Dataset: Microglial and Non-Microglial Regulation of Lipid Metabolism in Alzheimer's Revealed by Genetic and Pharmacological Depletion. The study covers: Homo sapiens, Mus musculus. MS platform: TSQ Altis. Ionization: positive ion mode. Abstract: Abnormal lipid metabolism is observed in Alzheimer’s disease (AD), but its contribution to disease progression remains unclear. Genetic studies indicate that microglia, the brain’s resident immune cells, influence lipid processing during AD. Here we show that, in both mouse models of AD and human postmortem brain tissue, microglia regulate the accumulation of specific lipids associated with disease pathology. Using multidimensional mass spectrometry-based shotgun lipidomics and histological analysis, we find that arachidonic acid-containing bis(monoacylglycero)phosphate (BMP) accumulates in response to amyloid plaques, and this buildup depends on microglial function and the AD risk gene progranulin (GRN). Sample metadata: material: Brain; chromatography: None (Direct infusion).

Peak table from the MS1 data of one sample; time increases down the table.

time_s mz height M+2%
330 615.6 3.4e5 -
330 709.2 3.1e5 -
330 715.6 2.9e5 -
330 957.9 2.8e5 -
331 747.4 4.4e5 -
331 672.9 4.3e5 -
331 833.6 3.7e5 -
331 662.5 2.9e5 -
331 710.2 4.2e5 -
331 612.6 3.6e5 -
331 747.0 3.5e5 -
331 666.4 3.3e5 -
331 638.8 3.3e5 -
331 678.0 3.0e5 -
331 634.0 2.9e5 -
332 844.2 3.8e5 -
332 919.5 3.7e5 -
332 604.9 3.5e5 -
332 846.0 3.0e5 -
332 614.8 2.9e5 -
333 647.5 3.9e5 -
333 895.6 3.3e5 -
333 620.1 3.2e5 -
333 941.2 3.0e5 -
333 966.8 2.8e5 -
334 974.8 3.9e5 -
334 715.4 3.5e5 -
334 699.8 2.9e5 -
335 837.7 5.1e5 -
335 975.7 4.4e5 -
335 860.2 3.3e5 -
335 867.1 3.2e5 -
335 662.2 3.1e5 -
335 880.5 7.0e5 -
335 660.3 6.1e5 -
335 834.3 4.4e5 -
335 674.3 4.3e5 -
335 826.5 4.2e5 -
335 997.6 2.8e5 -
335 831.0 2.8e5 -
